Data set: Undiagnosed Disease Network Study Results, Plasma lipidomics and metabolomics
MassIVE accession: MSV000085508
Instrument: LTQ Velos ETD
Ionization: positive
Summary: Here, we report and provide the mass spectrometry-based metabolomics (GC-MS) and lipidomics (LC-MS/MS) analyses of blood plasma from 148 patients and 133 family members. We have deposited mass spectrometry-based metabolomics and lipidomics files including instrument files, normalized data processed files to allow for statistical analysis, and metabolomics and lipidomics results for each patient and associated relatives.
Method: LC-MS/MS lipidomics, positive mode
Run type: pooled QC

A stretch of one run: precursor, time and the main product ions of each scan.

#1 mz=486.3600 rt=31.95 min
ABUNDANT (>20%): [343.1286 401.2656 255.2338 283.2652 134.9247 136.0570 371.8242 137.0119 182.1861 413.8489 111.0708]

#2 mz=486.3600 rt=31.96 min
ABUNDANT (>20%): [399.2637 469.3082 468.3479]
LESS ABUNDANT (5-20%): [401.1543 428.2744 426.2664 451.3637 283.2004 467.4885 450.3368 440.3543]
LOW ABUNDANCE (<5%): [477.9750 337.3120 400.4880 427.3349 253.1616 296.2291 477.2447 425.2471 444.2645 409.3832 309.0442]

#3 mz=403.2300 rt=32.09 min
ABUNDANT (>20%): [283.2744 329.1466 284.2969]
LESS ABUNDANT (5-20%): [385.3356]
LOW ABUNDANCE (<5%): [361.1317 273.0699 343.0505 386.2445 313.2980 328.1391 367.4218 345.2350 311.3793]

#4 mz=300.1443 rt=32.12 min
ABUNDANT (>20%): [283.1781 282.2469 199.1200]
LESS ABUNDANT (5-20%): [254.1643 258.1838 240.2747 200.0739 272.3245 281.2895 265.1559 242.1726 223.1233 243.2289 264.2595 244.1808 215.1047]
LOW ABUNDANCE (<5%): [259.1340 169.1980 153.0378 101.0987 237.1376 143.0478]

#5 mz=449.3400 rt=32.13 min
ABUNDANT (>20%): [431.3669 449.3357 389.3134 335.1667 432.3153 391.2610 291.2011 239.1989]
LESS ABUNDANT (5-20%): [369.3539 141.0643 413.4511 405.3191 290.2885 403.3947 361.3228 367.2001 387.3974 289.2052 309.2345 414.3689 422.3454 319.3071]

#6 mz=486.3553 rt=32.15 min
ABUNDANT (>20%): [343.1295 283.2632 255.2316 401.2642 343.2198 311.2949 265.1401 106.0500 370.8267 426.3911 126.0444 109.8645 269.8411 108.0348 143.1727 326.6697]

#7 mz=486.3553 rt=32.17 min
ABUNDANT (>20%): [399.2542 468.3351 469.2030]
LESS ABUNDANT (5-20%): [426.3369 401.1173 428.1845 467.5286 477.2873 441.3582 398.3944 397.1845 355.1136 450.7549]
LOW ABUNDANCE (<5%): [451.4138 425.4494 312.0993 442.2674 283.2616 360.2394 458.3038 255.1932 422.8531]

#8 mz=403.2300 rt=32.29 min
ABUNDANT (>20%): [283.3143 329.1311 284.2662]
LESS ABUNDANT (5-20%): [385.3064]
LOW ABUNDANCE (<5%): [384.3971 361.2228 343.1698 386.1785 273.2251 345.2694 284.9395 286.2916 313.3365]

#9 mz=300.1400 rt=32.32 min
ABUNDANT (>20%): [283.1909 282.2311 199.1226 200.1596 240.1888]
LESS ABUNDANT (5-20%): [254.2821 255.2983 265.3345 272.3098 242.2152 264.2667 243.2377 258.2201 256.2953]
LOW ABUNDANCE (<5%): [175.1947 152.1624 241.1667 169.1521 212.2021 268.2478 244.2699 176.2045]

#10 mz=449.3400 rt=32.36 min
ABUNDANT (>20%): [431.3585 335.1898 389.1574 291.1994 432.3099 391.3350]
LESS ABUNDANT (5-20%): [290.2069 369.3741 239.1158 142.1255 430.4719 413.3420 405.4343 361.2927 319.3532 414.3328 403.4354 440.5335 309.1617 404.6558 345.3318 277.1429]

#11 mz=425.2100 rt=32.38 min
ABUNDANT (>20%): [365.2072 407.3095 408.3087]
LESS ABUNDANT (5-20%): [295.0978 406.2876 367.1815 351.2875 379.4061 123.1177 281.1555 337.1731 389.3109 383.2039 381.2593 237.1675 325.3807 195.1352 311.2929 309.1565 253.1823 369.2413]
LOW ABUNDANCE (<5%): [323.2441]

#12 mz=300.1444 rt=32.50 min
ABUNDANT (>20%): [282.1575 283.2076 199.1030 200.1172]
LESS ABUNDANT (5-20%): [258.2197 254.2421 225.2322 226.2376 272.6982 201.9950 265.2373 256.1818 223.0285 196.1525]
LOW ABUNDANCE (<5%): [255.2627 214.9651 237.2127 241.2391 142.9912 218.1290 205.2142 198.0425]

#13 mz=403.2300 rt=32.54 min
ABUNDANT (>20%): [283.2780 329.1253 284.2552]
LESS ABUNDANT (5-20%): [385.2718]
LOW ABUNDANCE (<5%): [384.2341 386.2025 361.3686 313.2500 273.1701 367.3182 343.2294 345.2763 357.3163 312.3479 311.2960 285.0267]

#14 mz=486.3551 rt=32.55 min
ABUNDANT (>20%): [399.1958 468.3190 469.2562 401.0862]
LESS ABUNDANT (5-20%): [451.2863 428.3081 426.3668 467.3755 425.4608 477.5769 310.9651 450.2799]
LOW ABUNDANCE (<5%): [356.2055 354.2087 441.2672 423.1104 424.1373 367.3301 256.9555 343.0678 440.3840 337.1877]

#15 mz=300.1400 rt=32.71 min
ABUNDANT (>20%): [283.1792 282.2138 199.0681 200.0779 240.1462]
LESS ABUNDANT (5-20%): [241.1028 258.2768 254.1730 264.1958 242.1274 281.3015 225.0826 257.2954 226.2026 239.1811 143.1090 265.2215 243.2292]
LOW ABUNDANCE (<5%): [221.2356 273.2532 223.0989 229.2727]

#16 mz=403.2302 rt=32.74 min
ABUNDANT (>20%): [283.2647 329.0809 284.2575]
LESS ABUNDANT (5-20%): [385.2679]
LOW ABUNDANCE (<5%): [384.2765 386.1954 361.2027 273.1320 343.2487 367.3768 345.1053 313.3749 357.3181 301.1877 312.2371 311.3800 359.2913]

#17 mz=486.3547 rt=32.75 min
ABUNDANT (>20%): [343.1265 283.2637 265.1380 329.1689 311.2963 343.2200 106.0496 216.1776 317.7072 116.8755]

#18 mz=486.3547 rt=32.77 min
ABUNDANT (>20%): [399.2181 469.3306 468.3843 401.1689]
LESS ABUNDANT (5-20%): [467.4678 426.2892 428.2804 451.3500 450.2492 477.4174 427.2726 400.2536]
LOW ABUNDANCE (<5%): [283.3095 441.4292 396.4222 311.2334 410.3069 213.1816 433.4159 425.3210 423.2995 443.4001]

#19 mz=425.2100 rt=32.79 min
ABUNDANT (>20%): [365.1678 407.2998 408.2955]
LESS ABUNDANT (5-20%): [295.2576 406.4900 367.2627 337.1300 379.1092 383.3469 351.2137 239.1426 251.1903 309.2569 237.2298 123.0932 381.1927 137.0256 389.2738]
LOW ABUNDANCE (<5%): [267.1305 311.2025 281.2843 340.0800]

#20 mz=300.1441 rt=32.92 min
ABUNDANT (>20%): [283.1787 282.2840 199.1691 200.0875]
LESS ABUNDANT (5-20%): [254.1367 240.2792 258.1787 265.1255 239.2028 241.1916 272.1490 256.2928 243.2362 264.2983 226.1841]
LOW ABUNDANCE (<5%): [212.1489 259.1255 268.3229 169.1566 242.2445 237.1544 255.1382]

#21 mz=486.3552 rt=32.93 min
ABUNDANT (>20%): [283.2629 343.1283 343.2198 329.1739 311.2939 468.3604 401.2675 106.0497 346.1240 296.1062 450.7880 95.0861 354.9274 212.0248 124.1032 331.3560 148.0610 113.1409]

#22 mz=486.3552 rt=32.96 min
ABUNDANT (>20%): [399.2421 468.4010 469.3696 401.1578]
LESS ABUNDANT (5-20%): [467.4828 451.3215 426.3361 428.3675 423.1866 477.3473 450.2742]
LOW ABUNDANCE (<5%): [283.1874 367.3823 224.2444 342.2319 470.3988 425.3871 185.2036 329.2885 366.4436 255.2361 284.2700]

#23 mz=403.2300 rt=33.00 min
ABUNDANT (>20%): [283.3074 329.1318 284.2481]
LESS ABUNDANT (5-20%): [385.3755]
LOW ABUNDANCE (<5%): [384.3447 386.2749 361.3272 313.3344 273.2346 343.2424 357.2838 367.3386 345.2017 285.0295 359.3125 286.3073 311.2566]

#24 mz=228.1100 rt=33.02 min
ABUNDANT (>20%): [211.2508 210.2640 193.1435 187.0488 182.2140 170.1514 169.1545 209.2212 168.1821]
LESS ABUNDANT (5-20%): [200.2169 137.1384 154.1122 122.0088 205.0978 109.9152]
LOW ABUNDANCE (<5%): [127.0896 136.0905 131.0750 206.0054 150.1556 185.1822 171.1755]

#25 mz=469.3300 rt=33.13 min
ABUNDANT (>20%): [451.3899 452.3904 329.3110 409.2879]
LESS ABUNDANT (5-20%): [450.4088 213.1664 339.2192 411.2704 433.3179 381.2319 427.3827 423.3112 282.9881 395.1037]
LOW ABUNDANCE (<5%): [225.1084 460.8444 387.2365 408.3285 209.1157 267.2504 281.2256 171.0972]

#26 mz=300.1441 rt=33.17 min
ABUNDANT (>20%): [283.1440 282.1729 199.1164 200.1020]
LESS ABUNDANT (5-20%): [281.3074 240.1887 241.0702 258.2533 242.0670 123.1046 226.1942 225.2092 102.1107 264.2337 254.2227 239.1136 124.1223 236.2035 257.2872]
LOW ABUNDANCE (<5%): [244.2590 255.0643 238.1626]

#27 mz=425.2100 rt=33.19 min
ABUNDANT (>20%): [365.1841 407.2819 408.4026]
LESS ABUNDANT (5-20%): [406.4043 295.1851 367.2297 337.2578 379.1698 251.1553 389.2985 123.0934 383.2467 366.2495]
LOW ABUNDANCE (<5%): [281.1764 350.9675 340.1239 309.2036 343.1328 369.2861 293.1997 267.1720 180.9997]

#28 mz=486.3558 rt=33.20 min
ABUNDANT (>20%): [329.1714 343.1287 311.2976 265.1391 283.2640 343.2175 123.0417 247.0341 276.9049 156.2056 353.1773 341.8721 442.2896 156.1934 472.5273 292.0815]

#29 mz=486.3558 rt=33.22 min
ABUNDANT (>20%): [399.2032 468.3467 469.2618]
LESS ABUNDANT (5-20%): [401.1522 426.2456 467.3232 451.3166 450.4373 428.2921 442.3523 398.1966 477.0194 311.1682]
LOW ABUNDANCE (<5%): [255.1565 283.2845 425.3952 410.2406 440.1417 355.1639 329.2882 441.2683 337.4128]

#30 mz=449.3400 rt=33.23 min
ABUNDANT (>20%): [431.3420 389.2288 335.1013 432.3256 291.1681 369.3712]
LESS ABUNDANT (5-20%): [413.3242 391.2325 290.1794 361.2722 239.2541 309.2263 405.3253 407.0030 319.0818 289.2463 403.2294 375.1957 367.3339 387.4129 349.3138 440.8465]

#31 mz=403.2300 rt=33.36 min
ABUNDANT (>20%): [283.2793 329.1443 284.2698]
LESS ABUNDANT (5-20%): [385.2237 384.2827]
LOW ABUNDANCE (<5%): [386.2744 361.2145 273.0331 343.1596 328.0108 345.2494 313.3391 359.1736 286.2509 357.2635]

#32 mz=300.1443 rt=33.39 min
ABUNDANT (>20%): [283.1790 282.2468 199.0812 200.1699 240.2041]
LESS ABUNDANT (5-20%): [258.2361 272.2283 264.2016 254.2649 265.1537 126.1100 212.1694 241.1532 242.1562 237.2525 244.3029 283.9939 258.9531 154.1095 226.2162]
LOW ABUNDANCE (<5%): [271.2265 257.2069]

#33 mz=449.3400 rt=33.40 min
ABUNDANT (>20%): [431.3692 335.1766 389.3650 432.3938]
LESS ABUNDANT (5-20%): [290.2862 291.2347 391.3170 239.2640 413.3363 361.3184 141.1175 369.3915 309.2692 405.4497 319.2657 364.1425 407.2706 403.3573 331.2380 308.3268 349.1565 414.2127]

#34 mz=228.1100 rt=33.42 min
ABUNDANT (>20%): [211.1786 210.1269 193.1541 170.1259 167.9776 209.2411]
LESS ABUNDANT (5-20%): [169.0821 187.1366 182.2312 122.1478 172.1895 146.0736 140.1828 153.0038 205.1310 128.0985]
LOW ABUNDANCE (<5%): [100.1253 149.1905 87.0222 126.1198 199.2362 184.9741]

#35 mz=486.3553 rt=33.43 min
ABUNDANT (>20%): [283.2619 255.2312 343.2178 329.1703 193.8039 265.1437 187.1318 219.0239 376.3829 213.0298 300.1464 356.3928 313.7647 328.0412 249.7946]

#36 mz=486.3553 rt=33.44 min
ABUNDANT (>20%): [399.2741 469.2601 468.3520]
LESS ABUNDANT (5-20%): [401.0724 451.2015 427.9478 426.2816 477.2773 398.3673 449.9286]
LOW ABUNDANCE (<5%): [425.6554 441.3249 442.3055 283.3412 343.2745 355.2835 478.0007 365.2675 412.3016 444.3793 397.3354 409.2073]

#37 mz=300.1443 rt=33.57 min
ABUNDANT (>20%): [283.1535 282.2112 199.1859 200.1066]
LESS ABUNDANT (5-20%): [240.2901 281.3181 242.2796 257.2247 239.2715 258.1760 265.1725 217.0753 264.2171 271.2652 254.2935 236.1932 211.1385 259.1303]
LOW ABUNDANCE (<5%): [166.1568 143.0638 284.9850 98.1116]

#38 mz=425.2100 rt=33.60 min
ABUNDANT (>20%): [365.1959 407.2824 408.3155]
LESS ABUNDANT (5-20%): [406.3994 367.1411 337.1216 295.0272 383.3439 351.1988 389.2713 379.3256 363.3744 343.2332 237.1797 281.2594 293.2377 323.2238]
LOW ABUNDANCE (<5%): [369.1917 137.1425 122.9980 255.2181 381.2239]

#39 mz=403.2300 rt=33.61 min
ABUNDANT (>20%): [283.2634 284.2667]
LESS ABUNDANT (5-20%): [384.2280]
LOW ABUNDANCE (<5%): [385.2330]

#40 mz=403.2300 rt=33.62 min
ABUNDANT (>20%): [283.3004 329.1343 284.2662]
LESS ABUNDANT (5-20%): [385.3024]
LOW ABUNDANCE (<5%): [384.3465 361.1301 386.3532 273.0998 343.1759 269.0840 367.3113 359.3592 345.2044 357.2770]

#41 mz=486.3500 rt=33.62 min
ABUNDANT (>20%): [283.2614 265.1426 343.1275 343.2202 133.0851 323.1011 140.0635 373.3138 405.3202 112.9140 112.9089]

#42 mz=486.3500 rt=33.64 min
ABUNDANT (>20%): [399.2695 468.3601 469.3399]
LESS ABUNDANT (5-20%): [426.3033 400.9973 451.3554 428.3686 467.4729 477.3071 478.0031 440.3680]
LOW ABUNDANCE (<5%): [450.3023 255.2752 409.3889 427.7328 396.4388 311.3473 423.3082 351.2927 227.1509 371.2015 367.3712]

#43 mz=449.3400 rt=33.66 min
ABUNDANT (>20%): [431.3410 449.3394 335.2212 389.1548 391.1982 291.1846 432.2568]
LESS ABUNDANT (5-20%): [141.1090 430.3836 413.2997 290.2466 239.1639 361.3289 405.2932 309.1861 133.0680 403.3592 319.2548 347.4301 289.1674 221.1563 407.2523]

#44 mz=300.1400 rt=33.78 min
ABUNDANT (>20%): [283.0856 199.0669 282.1704 200.1798]
LESS ABUNDANT (5-20%): [258.1656 240.1307 281.3313 242.1775 265.2212 195.2058 264.2642 215.0538 239.1750 254.1873 243.1802 255.1501]
LOW ABUNDANCE (<5%): [257.2023 253.2539 256.2131 182.1839 226.1749 99.0712]

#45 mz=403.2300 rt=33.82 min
ABUNDANT (>20%): [283.2639 329.1106]
LESS ABUNDANT (5-20%): [284.2277 385.2616]
LOW ABUNDANCE (<5%): [384.3059 361.1945 343.2586 386.2057 345.2509 357.2947 273.1759 359.2757 367.2952 311.2947 271.1373]

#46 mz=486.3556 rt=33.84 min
ABUNDANT (>20%): [265.1414 283.2614 343.1284 343.2213 255.2305 106.0492 329.1704 311.2911 95.0838 123.0419 193.0860 102.1243 149.1786 264.8523]

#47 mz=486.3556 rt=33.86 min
ABUNDANT (>20%): [399.2681 468.5593 469.4100]
LESS ABUNDANT (5-20%): [401.2578 451.2887 467.7392 428.3127 426.1473 427.1725 396.2568 442.2272]
LOW ABUNDANCE (<5%): [283.2578 425.3827 253.2545 372.2221 423.1373 450.3499 398.2354 441.4578 355.3283 360.3889 440.4410]

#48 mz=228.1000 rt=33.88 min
ABUNDANT (>20%): [211.1968 210.0625 170.0884 209.2218 193.2460 182.1414 169.1268 187.0952]
LESS ABUNDANT (5-20%): [168.0755 167.1937 175.2199 205.1534 192.2187 171.0007 191.1239 143.8114 141.1349]
LOW ABUNDANCE (<5%): [166.1796 135.1794 140.1276 154.1730 205.7766]

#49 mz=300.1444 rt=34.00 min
ABUNDANT (>20%): [283.1674 282.2614 199.1264 200.1652]
LESS ABUNDANT (5-20%): [240.1397 254.2411 258.2285 281.0070 265.1584 272.3178 242.1304 243.1786 211.2120 168.1682]
LOW ABUNDANCE (<5%): [143.0538 196.1529 123.1541 106.1423 154.1174 238.2255 255.2893 179.1353]
